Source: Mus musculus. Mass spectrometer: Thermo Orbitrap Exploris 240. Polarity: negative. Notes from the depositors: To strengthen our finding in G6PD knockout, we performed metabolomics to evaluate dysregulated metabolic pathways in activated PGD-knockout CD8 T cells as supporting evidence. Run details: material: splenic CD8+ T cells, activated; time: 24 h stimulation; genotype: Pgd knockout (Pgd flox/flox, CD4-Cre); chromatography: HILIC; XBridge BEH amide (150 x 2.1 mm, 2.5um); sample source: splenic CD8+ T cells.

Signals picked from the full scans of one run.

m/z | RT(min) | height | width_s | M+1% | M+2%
365.116 | 2.55 | 1.2e5 | 5 | - | -
311.223 | 2.55 | 1.0e5 | 9 | - | -
179.038 | 2.55 | 8.1e4 | 6 | - | -
255.226 | 2.55 | 7.2e4 | 12 | - | -
378.052 | 2.55 | 5.5e4 | 4 | - | -
298.275 | 2.55 | 5.0e4 | 7 | - | -
433.011 | 2.55 | 5.0e4 | 7 | - | -
260.780 | 2.57 | 5.4e5 | 18 | - | -
279.124 | 2.57 | 4.9e5 | 6 | 12 | -
413.196 | 2.57 | 2.3e5 | 7 | 28 | -
145.051 | 2.57 | 2.1e5 | 6 | - | -
407.632 | 2.57 | 1.7e5 | 6 | 36 | -
353.180 | 2.57 | 1.5e5 | 4 | - | -
202.091 | 2.57 | 1.4e5 | 5 | - | -
128.072 | 2.57 | 1.1e5 | 4 | - | -
219.103 | 2.57 | 9.2e4 | 5 | - | -
226.145 | 2.57 | 6.8e4 | 8 | - | -
185.082 | 2.57 | 6.2e4 | 7 | - | -
514.018 | 2.57 | 5.2e4 | 5 | - | -
278.176 | 2.57 | 5.2e4 | 4 | - | -
356.155 | 2.57 | 5.1e4 | 4 | - | -
257.212 | 2.57 | 5.1e4 | 6 | - | -
147.947 | 2.58 | 7.1e5 | 25 | - | -
158.061 | 2.58 | 5.7e5 | 20 | 8 | -
256.784 | 2.58 | 5.3e5 | 18 | - | -
238.878 | 2.58 | 3.9e5 | 8 | - | -
221.118 | 2.58 | 3.1e5 | 4 | - | -
454.051 | 2.58 | 2.7e5 | 6 | 22 | 15
155.071 | 2.58 | 1.5e5 | 5 | - | -
400.629 | 2.58 | 1.1e5 | 10 | - | -
262.779 | 2.58 | 7.2e4 | 19 | - | -
240.876 | 2.58 | 7.0e4 | 9 | - | -
223.097 | 2.58 | 6.4e4 | 5 | - | -
195.102 | 2.58 | 6.4e4 | 5 | - | -
285.171 | 2.58 | 5.0e4 | 9 | - | -
270.244 | 2.58 | 4.1e4 | 6 | - | -
326.772 | 2.58 | 4.0e4 | 8 | - | -
130.931 | 2.60 | 7.1e5 | 34 | - | -
207.865 | 2.60 | 5.8e5 | 7 | - | -
418.138 | 2.60 | 3.5e5 | 5 | 13 | 8
294.800 | 2.60 | 3.3e5 | 9 | - | -
219.864 | 2.60 | 2.7e5 | 7 | - | -
292.802 | 2.60 | 2.2e5 | 9 | - | -
285.752 | 2.60 | 1.5e5 | 14 | - | -
402.627 | 2.60 | 1.5e5 | 8 | - | -
445.186 | 2.60 | 1.4e5 | 4 | - | -
296.798 | 2.60 | 1.3e5 | 10 | - | -
445.199 | 2.60 | 1.3e5 | 5 | - | -
404.625 | 2.60 | 8.9e4 | 9 | - | -
345.715 | 2.60 | 7.8e4 | 16 | - | -
283.754 | 2.60 | 5.8e4 | 13 | - | -
351.710 | 2.60 | 5.3e4 | 12 | - | -
491.560 | 2.60 | 5.1e4 | 7 | - | -
162.056 | 2.60 | 4.7e4 | 5 | - | -
223.860 | 2.60 | 4.5e4 | 9 | - | -
493.559 | 2.60 | 3.9e4 | 6 | - | -
267.160 | 2.62 | 3.4e5 | 5 | 13 | -
347.714 | 2.62 | 2.2e5 | 15 | - | -
349.712 | 2.62 | 1.7e5 | 12 | - | -
448.173 | 2.62 | 8.6e4 | 4 | - | -
213.150 | 2.62 | 7.4e4 | 9 | - | -
385.177 | 2.62 | 6.9e4 | 5 | - | -
243.196 | 2.62 | 6.3e4 | 5 | - | -
383.731 | 2.62 | 4.8e4 | 11 | - | -
436.647 | 2.62 | 4.6e4 | 10 | - | -
278.001 | 2.62 | 4.2e4 | 12 | - | -
438.645 | 2.62 | 4.1e4 | 10 | - | -
169.087 | 2.62 | 3.8e4 | 23 | - | -
311.135 | 2.64 | 1.7e5 | 5 | - | -
267.822 | 2.64 | 1.3e5 | 7 | - | -
284.753 | 2.64 | 1.3e5 | 7 | - | -
286.751 | 2.64 | 9.6e4 | 7 | - | -
265.824 | 2.64 | 8.5e4 | 8 | - | -
226.062 | 2.64 | 6.9e4 | 4 | - | -
313.239 | 2.64 | 6.5e4 | 14 | - | -
301.006 | 2.64 | 5.1e4 | 7 | - | -
227.059 | 2.64 | 4.8e4 | 4 | - | -
282.755 | 2.64 | 4.8e4 | 8 | - | -
205.834 | 2.64 | 4.0e4 | 10 | - | -
269.820 | 2.64 | 3.9e4 | 7 | - | -
251.114 | 2.66 | 8.7e5 | 5 | 5 | 5
166.041 | 2.66 | 6.9e5 | 5 | - | -
303.681 | 2.66 | 4.2e5 | 7 | - | -
301.683 | 2.66 | 3.3e5 | 7 | - | -
305.679 | 2.66 | 2.0e5 | 7 | - | -
252.884 | 2.66 | 1.6e5 | 8 | - | -
254.882 | 2.66 | 1.6e5 | 10 | - | -
289.102 | 2.66 | 1.5e5 | 6 | - | -
299.685 | 2.66 | 9.6e4 | 7 | - | -
150.009 | 2.66 | 8.2e4 | 4 | - | -
289.748 | 2.66 | 6.7e4 | 13 | - | -
315.254 | 2.66 | 6.4e4 | 6 | - | -
418.068 | 2.66 | 5.8e4 | 4 | - | -
151.006 | 2.66 | 5.4e4 | 5 | - | -
252.114 | 2.66 | 4.7e4 | 4 | - | -
135.045 | 2.67 | 3.7e5 | 6 | - | -
235.954 | 2.67 | 1.2e5 | 11 | - | -
358.991 | 2.67 | 4.0e4 | 12 | - | -
241.039 | 2.69 | 1.6e5 | 5 | - | -
144.046 | 2.69 | 1.4e5 | 6 | - | -
188.075 | 2.69 | 1.2e5 | 5 | - | -
306.679 | 2.69 | 6.7e4 | 10 | - | -
439.999 | 2.69 | 4.7e4 | 11 | - | -
225.113 | 2.69 | 3.9e4 | 8 | - | -
377.002 | 2.69 | 3.7e4 | 9 | - | -
641.212 | 2.71 | 4.9e5 | 7 | 32 | 7
208.106 | 2.71 | 2.3e5 | 5 | - | -
321.100 | 2.71 | 2.0e5 | 5 | 30 | -
432.311 | 2.71 | 9.9e4 | 5 | - | -
429.191 | 2.71 | 9.5e4 | 6 | - | -
329.650 | 2.71 | 9.4e4 | 5 | - | -
563.234 | 2.71 | 8.9e4 | 6 | - | -
304.681 | 2.71 | 8.2e4 | 10 | - | -
249.023 | 2.71 | 7.3e4 | 7 | - | -
489.213 | 2.71 | 6.2e4 | 5 | - | -
403.324 | 2.71 | 5.4e4 | 4 | - | -
530.092 | 2.71 | 4.5e4 | 10 | - | -
121.032 | 2.71 | 4.1e4 | 7 | - | -
481.077 | 2.71 | 3.8e4 | 6 | - | -
299.027 | 2.72 | 5.0e5 | 6 | - | -
380.031 | 2.72 | 2.9e5 | 6 | 16 | -
392.088 | 2.72 | 1.4e5 | 7 | - | -
181.087 | 2.72 | 9.1e4 | 6 | - | -
300.026 | 2.72 | 9.0e4 | 5 | - | -
283.093 | 2.72 | 8.6e4 | 7 | 29 | -
76.779 | 2.72 | 6.3e4 | 6 | - | -
301.024 | 2.72 | 5.9e4 | 8 | - | -
336.899 | 2.72 | 4.8e4 | 10 | - | -
333.593 | 2.74 | 8.1e5 | 7 | - | -
129.092 | 2.74 | 3.0e5 | 6 | - | -
334.090 | 2.74 | 1.5e5 | 7 | 46 | -
474.134 | 2.74 | 1.0e5 | 7 | - | -
296.082 | 2.74 | 7.8e4 | 5 | - | -
201.067 | 2.74 | 6.7e4 | 5 | - | -
302.683 | 2.74 | 5.7e4 | 12 | - | -
433.331 | 2.74 | 5.1e4 | 5 | - | -
319.228 | 2.74 | 3.7e4 | 10 | - | -
667.191 | 2.76 | 6.2e5 | 7 | 36 | 7
263.628 | 2.76 | 8.1e4 | 5 | - | -
154.947 | 2.76 | 4.6e4 | 21 | - | -
465.115 | 2.76 | 4.4e4 | 5 | - | -
76.970 | 2.77 | 4.7e5 | 26 | - | -
329.094 | 2.77 | 2.3e5 | 8 | - | -
204.067 | 2.77 | 2.0e5 | 5 | - | -
351.032 | 2.77 | 1.7e5 | 7 | - | -
705.090 | 2.77 | 1.4e5 | 4 | - | -
194.869 | 2.77 | 1.2e5 | 10 | - | -
445.186 | 2.77 | 1.0e5 | 8 | 26 | -
196.867 | 2.77 | 9.5e4 | 10 | - | -
579.391 | 2.77 | 8.5e4 | 4 | - | -
391.031 | 2.77 | 6.8e4 | 6 | - | -
661.169 | 2.77 | 6.1e4 | 6 | - | -
233.687 | 2.77 | 5.5e4 | 5 | - | -
431.316 | 2.77 | 4.0e4 | 8 | - | -
417.154 | 2.77 | 3.7e4 | 4 | - | -
234.358 | 2.79 | 8.6e5 | 5 | 46 | -
174.059 | 2.79 | 6.4e5 | 5 | 6 | -
267.091 | 2.79 | 4.1e5 | 5 | 8 | -
746.514 | 2.79 | 3.7e5 | 3 | 55 | -
615.232 | 2.79 | 3.1e5 | 4 | 36 | -
233.093 | 2.79 | 2.5e5 | 9 | - | -
748.530 | 2.79 | 2.1e5 | 3 | 46 | -
254.872 | 2.79 | 2.0e5 | 5 | - | -
256.870 | 2.79 | 1.8e5 | 4 | - | -
200.075 | 2.79 | 1.1e5 | 5 | - | -
76.779 | 2.79 | 1.1e5 | 4 | - | -
349.103 | 2.79 | 1.0e5 | 5 | - | -
834.531 | 2.79 | 8.4e4 | 5 | - | -
133.042 | 2.79 | 8.4e4 | 5 | - | -
105.936 | 2.79 | 7.6e4 | 11 | - | -
377.232 | 2.79 | 6.9e4 | 11 | - | -
235.024 | 2.79 | 6.5e4 | 4 | - | -
654.303 | 2.79 | 5.9e4 | 20 | - | -
341.604 | 2.79 | 3.8e4 | 5 | - | -
107.934 | 2.79 | 3.7e4 | 9 | - | -
192.049 | 2.80 | 5.7e5 | 7 | - | -
764.525 | 2.80 | 3.8e5 | 3 | 47 | -
722.514 | 2.80 | 3.6e5 | 4 | - | -
762.509 | 2.80 | 2.4e5 | 14 | 58 | -
353.232 | 2.80 | 1.9e5 | 6 | 23 | -
788.525 | 2.80 | 1.8e5 | 5 | - | -
324.432 | 2.80 | 1.8e5 | 5 | 62 | -
75.008 | 2.80 | 1.5e5 | 7 | - | -
767.545 | 2.80 | 1.0e5 | 29 | - | -
739.513 | 2.80 | 1.0e5 | 20 | - | -
91.055 | 2.80 | 6.6e4 | 6 | - | -
165.939 | 2.80 | 6.3e4 | 4 | - | -
351.703 | 2.80 | 4.8e4 | 5 | - | -
185.118 | 2.80 | 4.2e4 | 18 | - | -
101.061 | 2.82 | 4.2e5 | 5 | - | -
487.151 | 2.82 | 3.3e5 | 6 | 54 | -
255.114 | 2.82 | 2.9e5 | 5 | - | -
245.130 | 2.82 | 2.4e5 | 3 | - | -
174.056 | 2.82 | 2.2e5 | 4 | - | -
203.558 | 2.82 | 1.7e5 | 4 | - | -
193.052 | 2.82 | 1.5e5 | 6 | - | -
404.164 | 2.82 | 1.3e5 | 3 | - | -
294.653 | 2.82 | 1.2e5 | 4 | - | -
117.035 | 2.82 | 1.2e5 | 3 | - | -
201.579 | 2.82 | 8.9e4 | 4 | - | -
